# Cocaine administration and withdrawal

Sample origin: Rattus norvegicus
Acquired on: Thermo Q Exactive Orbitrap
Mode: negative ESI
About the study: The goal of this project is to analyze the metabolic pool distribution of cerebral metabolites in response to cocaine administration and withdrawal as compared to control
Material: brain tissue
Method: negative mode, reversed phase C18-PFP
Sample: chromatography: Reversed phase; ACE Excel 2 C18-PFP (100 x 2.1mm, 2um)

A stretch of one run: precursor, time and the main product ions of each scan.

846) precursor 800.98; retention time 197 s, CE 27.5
#,MZ,INTENSITY
1,668.27,22
2,690.05,999
3,691.00,74

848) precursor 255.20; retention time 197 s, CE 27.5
#,MZ,INTENSITY
1,73.94,238
2,129.06,150
3,195.64,253
4,196.89,112
5,201.24,120
6,210.57,531
7,211.23,999
8,212.07,998
9,222.93,279
10,226.13,885
11,227.09,145
12,228.26,110
13,236.20,539
14,237.14,620
15,237.85,132
16,239.54,280
17,240.24,333
18,255.01,597

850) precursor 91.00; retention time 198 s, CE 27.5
#,MZ,INTENSITY
1,58.98,56
2,71.01,90
3,89.01,26
4,90.90,999

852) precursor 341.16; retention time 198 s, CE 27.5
#,MZ,INTENSITY
1,223.19,57
2,268.06,88
3,268.87,29
4,280.16,25
5,296.13,27
6,297.15,56
7,298.28,117
8,308.13,25
9,310.23,22
10,323.20,169
11,324.08,999
12,325.16,166

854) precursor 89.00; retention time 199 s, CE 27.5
#,MZ,INTENSITY
1,87.85,37
2,88.90,999

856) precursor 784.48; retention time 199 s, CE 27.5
#,MZ,INTENSITY
1,672.00,25
2,672.75,28
3,697.31,39
4,734.25,61
5,739.94,408
6,740.58,283
7,746.19,47
8,761.66,27
9,765.70,125
10,766.56,90
11,767.24,138
12,768.23,69
13,772.48,999

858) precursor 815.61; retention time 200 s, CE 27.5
#,MZ,INTENSITY
1,592.18,22
2,699.15,94
3,708.20,159
4,709.12,24
5,757.22,47
6,771.20,21
7,785.65,22
8,797.83,999
9,798.52,853
10,799.63,22
11,806.55,459
12,807.51,35

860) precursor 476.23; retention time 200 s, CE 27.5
#,MZ,INTENSITY
1,194.07,42
2,281.06,999
3,282.04,110

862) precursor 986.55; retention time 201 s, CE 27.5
#,MZ,INTENSITY
1,814.76,63
2,864.94,58
3,865.79,50
4,875.11,58
5,887.66,49
6,896.10,48
7,897.15,56
8,904.86,117
9,905.47,53
10,906.08,42
11,920.34,43
12,941.33,92
13,959.73,59
14,964.54,30
15,968.77,999
16,969.56,530
17,970.20,101
18,977.65,59

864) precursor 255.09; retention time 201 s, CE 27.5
#,MZ,INTENSITY
1,120.96,155
2,128.47,158
3,152.23,132
4,159.40,71
5,180.33,256
6,192.67,135
7,211.10,552
8,212.13,109
9,213.09,129
10,224.28,69
11,225.20,243
12,226.58,157
13,227.25,103
14,236.25,246
15,237.06,316
16,238.20,138
17,240.17,277
18,255.36,999

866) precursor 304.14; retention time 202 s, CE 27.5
#,MZ,INTENSITY
1,99.03,36
2,173.14,26
3,226.12,24
4,260.06,999

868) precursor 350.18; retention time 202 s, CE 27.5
#,MZ,INTENSITY
1,211.09,108
2,245.14,210
3,263.07,999
4,332.06,21

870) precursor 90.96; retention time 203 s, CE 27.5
#,MZ,INTENSITY
1,58.95,50
2,70.94,54
3,89.05,38
4,90.90,999

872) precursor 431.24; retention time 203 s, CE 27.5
#,MZ,INTENSITY
1,241.19,152
2,273.11,228
3,274.10,47
4,275.23,190
5,276.07,50
6,290.24,59
7,305.17,368
8,306.21,141
9,317.16,73
10,319.14,813
11,320.24,145
12,349.15,999
13,350.10,176
14,351.14,818
15,352.25,184
16,355.32,130
17,386.21,53
18,412.20,113

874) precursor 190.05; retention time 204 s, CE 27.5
#,MZ,INTENSITY
1,146.95,999
2,148.03,93
3,161.97,20
4,174.95,169
5,190.06,422

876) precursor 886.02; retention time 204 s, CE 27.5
#,MZ,INTENSITY
1,517.03,175
2,556.33,128
3,648.50,182
4,701.00,199
5,774.36,935
6,775.18,999
7,776.00,430
8,800.88,140
9,826.08,284
10,840.30,283
11,853.13,127
12,855.24,219
13,862.23,349
14,867.22,734
15,868.26,681
16,868.96,253
17,875.98,258
18,876.94,314

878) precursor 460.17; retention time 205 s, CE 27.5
#,MZ,INTENSITY
1,136.86,22
2,281.08,999
3,282.11,137
4,400.08,22
5,415.46,33
6,441.33,40
7,442.21,43

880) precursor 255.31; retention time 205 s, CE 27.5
#,MZ,INTENSITY
1,74.03,34
2,124.03,63
3,153.96,178
4,191.79,21
5,193.10,686
6,194.13,217
7,210.08,55
8,211.06,50
9,212.21,57
10,227.12,22
11,237.09,999
12,238.13,190
13,255.22,54

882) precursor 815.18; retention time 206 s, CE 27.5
#,MZ,INTENSITY
1,445.30,73
2,582.79,64
3,691.11,50
4,699.04,277
5,707.35,67
6,708.13,54
7,758.21,148
8,759.17,54
9,765.80,50
10,771.34,72
11,781.48,50
12,788.42,122
13,795.17,49
14,798.02,999
15,798.83,265
16,799.49,57
17,800.46,84
18,806.61,280

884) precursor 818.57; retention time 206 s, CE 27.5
#,MZ,INTENSITY
1,680.98,81
2,706.97,214
3,707.76,243
4,714.66,91
5,723.62,999
6,724.47,88
7,754.84,103
8,763.55,188
9,772.34,226
10,773.38,183
11,787.35,211
12,787.97,105
13,788.59,74
14,796.58,287
15,800.25,289
16,801.13,321
17,804.38,80
18,809.43,338

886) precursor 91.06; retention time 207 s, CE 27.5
#,MZ,INTENSITY
1,58.98,37
2,71.01,73
3,88.95,27
4,90.89,999

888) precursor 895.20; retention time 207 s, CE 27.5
#,MZ,INTENSITY
1,787.85,25
2,841.05,42
3,850.19,207
4,851.04,21
5,855.89,130
6,856.61,157
7,862.10,55
8,865.22,790
9,865.94,106
10,871.21,865
11,872.08,67
12,877.05,90
13,877.94,22
14,880.13,999

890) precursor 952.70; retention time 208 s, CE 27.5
#,MZ,INTENSITY
1,844.50,34
2,853.11,20
3,898.23,49
4,898.99,21
5,907.15,204
6,907.96,65
7,913.26,257
8,914.10,73
9,918.85,31
10,919.65,57
11,921.90,464
12,922.68,669
13,928.21,999
14,929.04,240
15,934.01,89
16,934.78,70
17,936.88,663
18,937.55,498

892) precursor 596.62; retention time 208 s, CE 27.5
#,MZ,INTENSITY
1,556.51,27
2,566.55,164
3,570.61,99
4,574.20,20
5,576.59,999
6,580.62,347
7,586.54,394

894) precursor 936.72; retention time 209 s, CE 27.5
#,MZ,INTENSITY
1,905.84,999
2,914.18,34
3,918.73,23
4,920.07,48

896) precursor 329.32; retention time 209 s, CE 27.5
#,MZ,INTENSITY
1,253.15,70
2,267.26,29
3,271.18,999
4,272.12,182
5,285.27,45
6,311.15,339
7,312.18,73

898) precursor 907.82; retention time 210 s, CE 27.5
#,MZ,INTENSITY
1,752.54,151
2,764.37,148
3,779.40,178
4,785.29,216
5,786.08,107
6,791.78,73
7,792.99,70
8,794.70,263
9,795.43,95
10,796.93,93
11,866.90,96
12,875.81,112
13,881.82,82
14,882.73,85
15,888.15,159
16,891.34,407
17,895.70,999
18,896.84,233

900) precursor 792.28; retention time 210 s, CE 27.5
#,MZ,INTENSITY
1,741.82,48
2,747.53,379
3,748.25,206
4,760.14,26
5,774.11,218
6,774.92,103
7,780.24,999
8,781.51,29

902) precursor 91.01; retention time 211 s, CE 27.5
#,MZ,INTENSITY
1,58.99,58
2,70.92,87
3,88.96,42
4,90.96,999

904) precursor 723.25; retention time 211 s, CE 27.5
#,MZ,INTENSITY
1,667.09,28
2,689.12,54
3,696.75,83
4,703.48,148
5,707.78,999
6,709.86,22
7,711.03,24
8,712.21,61

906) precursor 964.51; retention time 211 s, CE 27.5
#,MZ,INTENSITY
1,708.43,25
2,717.13,69
3,926.00,27
4,937.98,104
5,938.71,45
6,943.91,999
7,946.43,25
8,947.14,22
9,949.91,420
10,950.64,20
11,952.57,93
12,953.22,51

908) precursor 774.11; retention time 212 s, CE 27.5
#,MZ,INTENSITY
1,717.10,31
2,725.83,33
3,726.49,20
4,754.20,187
5,758.58,999
6,760.77,35
7,762.96,62

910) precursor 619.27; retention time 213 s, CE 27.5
#,MZ,INTENSITY
1,473.79,20
2,477.83,30
3,483.72,98
4,603.14,183
5,606.67,999
6,610.14,119

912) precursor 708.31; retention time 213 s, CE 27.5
#,MZ,INTENSITY
1,487.34,32
2,663.42,60
3,669.35,70
4,669.97,48
5,675.56,34
6,678.58,389
7,684.29,230
8,684.91,209
9,690.54,29
10,693.53,999
11,696.70,26

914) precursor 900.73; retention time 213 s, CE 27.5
#,MZ,INTENSITY
1,876.78,29
2,877.73,23
3,885.75,999
4,886.66,212

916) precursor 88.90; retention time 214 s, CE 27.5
#,MZ,INTENSITY
1,87.92,82
2,88.94,999

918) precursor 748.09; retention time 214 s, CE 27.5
#,MZ,INTENSITY
1,517.03,93
2,667.20,133
3,688.78,93
4,689.57,92
5,692.49,68
6,698.69,54
7,699.38,56
8,703.51,659
9,708.41,71
10,710.07,96
11,710.89,75
12,713.74,68
13,714.47,999
14,721.62,38
15,725.51,33
16,728.06,119
17,732.45,726
18,736.86,304

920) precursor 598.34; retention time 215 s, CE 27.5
#,MZ,INTENSITY
1,462.12,42
2,472.11,35
3,506.86,68
4,510.86,62
5,516.86,531
6,517.54,107
7,554.34,60
8,559.25,46
9,562.66,908
10,566.55,39
11,567.88,69
12,571.43,531
13,578.20,123
14,580.27,40
15,582.75,43
16,585.84,999
17,586.78,103
18,589.22,749

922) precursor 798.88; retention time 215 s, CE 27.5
#,MZ,INTENSITY
1,708.27,28
2,749.90,38
3,753.81,44
4,754.41,592
5,760.88,111
6,765.27,999
7,775.59,121
8,776.51,31
9,783.18,204
10,783.79,34
11,787.65,157

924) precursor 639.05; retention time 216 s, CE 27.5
#,MZ,INTENSITY
1,472.38,65
2,506.91,79
3,516.83,310
4,517.57,60
5,526.85,64
6,541.62,28
7,603.38,999
8,604.21,48
9,611.93,467
10,612.76,35
11,617.82,145
12,618.48,46
13,622.61,60
14,623.52,97
15,625.90,49
16,626.53,709
17,628.68,31
18,629.89,347

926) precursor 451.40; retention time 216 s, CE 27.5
#,MZ,INTENSITY
1,225.10,999
2,226.19,113
3,333.25,29
4,351.29,41
5,367.29,159
6,368.39,28
7,433.32,507
8,434.33,160

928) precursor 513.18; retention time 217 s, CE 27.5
#,MZ,INTENSITY
1,424.31,25
2,451.34,999
3,468.36,46
4,469.71,31
5,478.58,22
6,494.14,22
7,495.37,46

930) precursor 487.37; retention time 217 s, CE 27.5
#,MZ,INTENSITY
1,287.09,72
2,355.49,120
3,373.41,88
4,411.40,415
5,412.27,992
6,413.36,191
7,425.48,185
8,426.28,70
9,430.51,87
10,442.22,117
11,443.45,317
12,444.27,207
13,450.54,109
14,451.37,999
15,452.31,367
16,468.20,195
17,469.38,415
18,470.30,81

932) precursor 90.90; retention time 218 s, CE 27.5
#,MZ,INTENSITY
1,58.90,81
2,70.94,104
3,88.87,63
4,91.09,999

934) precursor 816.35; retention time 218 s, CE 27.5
#,MZ,INTENSITY
1,456.68,143
2,491.75,180
3,492.74,100
4,604.45,199
5,663.35,106
6,753.35,148
7,757.65,313
8,761.24,74
9,779.85,283
10,787.01,73
11,796.50,388
12,800.67,999
13,801.41,445
14,802.67,134
15,803.29,78
16,805.59,225
17,806.65,101
18,807.47,127

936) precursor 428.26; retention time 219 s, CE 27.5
#,MZ,INTENSITY
1,153.15,47
2,215.06,27
3,227.19,110
4,291.33,27
5,309.21,30
6,335.27,198
7,336.29,84
8,352.23,30
9,353.20,461
10,354.40,209
11,366.24,86
12,367.20,30
13,371.31,40
14,383.40,28
15,384.35,305
16,385.37,59
17,410.22,999
18,411.38,150

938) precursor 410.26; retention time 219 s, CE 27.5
#,MZ,INTENSITY
1,128.00,268
2,219.15,95
3,263.12,631
4,264.24,84
5,281.11,512
6,282.25,70
7,329.08,29
8,348.27,47
9,366.15,40
10,367.11,33
11,374.28,29
12,392.22,999
13,393.15,167

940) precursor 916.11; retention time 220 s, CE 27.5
#,MZ,INTENSITY
1,897.72,93
2,898.57,24
3,899.30,25
4,906.77,999
5,907.64,279

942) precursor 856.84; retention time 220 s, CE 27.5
#,MZ,INTENSITY
1,702.19,27
2,709.34,26
3,717.02,72
4,717.87,34
5,751.51,25
6,792.52,93
7,793.32,64
8,797.06,999
9,797.78,296
10,801.15,90
11,801.77,218
12,836.10,20
13,843.18,46
14,843.93,36

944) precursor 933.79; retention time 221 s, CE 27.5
#,MZ,INTENSITY
1,591.37,119
2,674.50,104
3,681.34,303
4,682.02,250
5,700.94,89
6,701.66,68
7,709.77,999
8,710.56,825
9,711.49,100
10,759.02,70
11,767.46,133
12,768.20,80
13,833.41,78
14,834.14,77
15,915.81,69
16,916.63,45
17,924.58,214
18,925.56,56

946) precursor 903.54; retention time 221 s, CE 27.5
#,MZ,INTENSITY
1,414.40,127
2,470.23,160
3,505.24,151
4,562.32,471
5,563.31,141
6,567.34,128
7,584.32,99
8,585.40,114
9,619.37,372
10,641.26,131
11,676.48,111
12,732.30,202
13,733.38,95
14,754.32,388
15,755.42,150
16,790.46,155
17,885.29,999
18,886.41,468

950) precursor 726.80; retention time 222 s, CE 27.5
#,MZ,INTENSITY
1,477.86,29
2,483.75,29
3,674.11,44
4,695.91,117
5,696.69,76
6,700.29,77
7,701.89,26
8,706.75,164
9,708.09,67
10,709.15,32
11,710.69,76
12,711.39,999
13,713.04,30
14,714.61,22
15,715.65,66
16,716.81,22

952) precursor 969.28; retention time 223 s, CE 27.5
#,MZ,INTENSITY
1,696.14,25
2,702.25,32
3,708.80,28
4,717.11,117
5,717.88,38
6,938.14,24
7,942.37,89
8,943.18,100
9,948.07,107
10,948.74,999
11,951.43,59
12,952.28,27
13,954.41,375
14,955.28,170
15,956.71,23
16,957.61,65

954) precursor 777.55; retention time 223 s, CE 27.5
#,MZ,INTENSITY
1,717.12,113
2,726.13,106
3,727.29,26
4,753.79,23
5,757.61,168
6,762.14,999
7,764.04,65
8,766.46,47

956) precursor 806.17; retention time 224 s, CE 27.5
#,MZ,INTENSITY
1,717.07,23
2,786.25,146
3,790.71,999
4,791.64,34
5,794.74,37

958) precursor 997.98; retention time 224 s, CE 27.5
#,MZ,INTENSITY
1,710.11,69
2,719.43,89
3,720.36,52
4,739.10,33
5,745.40,200
6,746.18,123
7,764.87,67
8,765.54,56
9,774.13,999
10,774.98,128
11,775.63,47
12,822.38,48
13,823.19,41
14,831.65,85
15,897.68,111
16,966.81,41
17,979.74,53
18,988.67,179

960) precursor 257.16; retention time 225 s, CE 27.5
#,MZ,INTENSITY
1,195.17,529
2,196.17,45
3,239.17,999
4,240.16,141

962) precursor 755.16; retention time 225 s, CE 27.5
#,MZ,INTENSITY
1,728.74,24
2,730.93,22
3,735.26,76
4,735.93,75
5,739.25,107
6,739.85,999
7,744.31,135

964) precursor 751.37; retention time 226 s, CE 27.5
#,MZ,INTENSITY
1,516.73,148
2,674.15,80
3,695.70,237
4,696.67,56
5,702.44,121
6,703.29,27
7,706.96,363
8,708.41,99
9,709.42,53
10,713.36,166
11,717.97,999
12,729.20,33
13,730.38,40
14,731.33,87
15,735.71,491
16,736.43,290
17,739.89,107
18,740.77,54

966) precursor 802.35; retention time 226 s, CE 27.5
#,MZ,INTENSITY
1,687.14,37
2,708.62,38
3,709.38,28
4,753.31,55
5,754.05,43
6,757.64,308
7,758.35,124
8,764.40,87
9,766.84,38
10,768.85,999
11,775.58,172
12,776.54,31
13,779.95,99
14,781.54,27
15,786.45,264
16,787.21,141
17,790.72,68
18,791.52,45

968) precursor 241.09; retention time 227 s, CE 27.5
#,MZ,INTENSITY
1,197.05,65
2,198.03,999
3,199.12,117
4,223.01,21
5,225.16,37
6,241.15,46

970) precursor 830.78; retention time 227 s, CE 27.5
#,MZ,INTENSITY
1,708.57,48
2,775.64,144
3,781.76,98
4,782.46,31
5,786.43,999
6,787.68,22
7,788.58,44
8,792.69,164
9,793.42,39
10,796.91,200
11,797.53,888
12,807.61,24
13,811.23,23
14,814.86,127
15,815.54,905
16,817.66,45
17,818.53,33
18,819.77,275

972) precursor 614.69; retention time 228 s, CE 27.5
#,MZ,INTENSITY
1,423.49,83
2,472.56,24
3,570.58,82
4,577.13,74
5,581.10,41
6,581.72,999
7,599.23,376
8,599.91,152
9,601.50,83
10,602.71,34
11,603.84,139

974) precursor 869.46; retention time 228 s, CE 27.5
#,MZ,INTENSITY
1,522.31,38
2,528.35,23
3,618.41,37
4,659.40,43
5,694.38,32
6,695.53,21
7,738.38,999
8,739.43,394

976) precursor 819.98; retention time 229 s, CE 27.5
#,MZ,INTENSITY
1,472.46,56
2,487.37,149
3,701.99,146
4,702.67,103
5,723.89,83
6,724.62,71
7,732.85,73
8,760.98,57
9,765.80,32
10,769.62,134
11,775.73,999
12,781.91,40
13,793.23,60
14,797.88,58
15,802.14,246
16,803.70,59
17,804.41,44
18,808.03,342

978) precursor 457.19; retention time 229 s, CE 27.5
#,MZ,INTENSITY
1,299.20,22
2,311.19,73
3,313.22,182
4,314.24,42
5,331.16,21
6,343.18,196
7,344.24,83
8,345.18,975
9,346.30,248
10,362.11,23
11,375.21,639
12,376.42,244
13,377.18,999
14,378.23,198

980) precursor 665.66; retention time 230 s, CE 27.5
#,MZ,INTENSITY
1,487.35,40
2,627.87,54
3,632.44,999
4,652.18,71

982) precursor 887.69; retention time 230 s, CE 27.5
#,MZ,INTENSITY
1,472.29,61
2,487.19,107
3,487.89,123
4,714.99,65
5,800.58,152
6,801.29,97
7,825.40,214
8,826.07,253
9,833.26,115
10,837.23,179
11,837.88,102
12,843.33,999
13,844.08,175
14,865.61,109
15,869.34,147
16,870.06,320
17,871.62,101
18,875.72,440

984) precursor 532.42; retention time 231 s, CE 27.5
#,MZ,INTENSITY
1,249.12,109
2,304.79,71
3,310.66,999
4,314.52,67
5,320.61,248
6,330.55,719
7,331.25,83
8,351.69,46
9,409.92,67
10,468.75,68
11,472.76,46
12,484.72,49
13,487.19,79
14,488.02,65
15,496.32,569
16,513.36,59
17,514.17,58
18,515.40,51

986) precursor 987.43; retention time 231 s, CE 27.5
#,MZ,INTENSITY
1,728.65,251
2,729.49,65
3,756.71,256
4,757.46,57
5,763.93,504
6,764.65,441
7,791.89,324
8,792.66,999
9,793.51,189
10,841.72,55
11,850.38,159
12,876.14,819
13,877.00,203
14,887.40,101
15,888.04,151
16,965.69,55
17,969.81,107
18,979.15,57

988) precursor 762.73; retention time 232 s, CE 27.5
#,MZ,INTENSITY
1,719.35,22
2,724.16,21
3,729.96,22
4,731.67,67
5,734.70,40
6,735.63,62
7,736.38,64
8,737.19,43
9,739.45,350
10,740.09,96
11,742.72,215
12,744.07,798
13,746.40,311
14,747.22,999
15,750.39,439
16,751.49,357
17,752.23,28

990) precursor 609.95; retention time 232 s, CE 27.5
#,MZ,INTENSITY
1,316.81,62
2,423.26,50
3,563.34,61
4,580.80,54
5,582.02,59
6,585.52,57
7,588.15,155
8,589.03,67
9,590.70,233
10,591.61,290
11,593.01,78
12,594.06,956
13,594.98,350
14,596.71,999
15,597.33,782
16,598.02,195
17,599.16,183
18,600.23,670

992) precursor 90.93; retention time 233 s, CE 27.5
#,MZ,INTENSITY
1,58.89,92
2,70.97,70
3,88.91,37
4,90.94,999

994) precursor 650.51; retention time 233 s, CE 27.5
#,MZ,INTENSITY
1,316.83,24
2,606.96,30
3,614.72,47
4,625.07,49
5,626.78,21
6,628.46,64
7,629.65,25
8,631.15,134
9,632.13,116
10,634.36,352
11,635.07,433
12,636.04,62
13,637.32,999
14,638.59,327
15,639.57,80
16,640.72,152
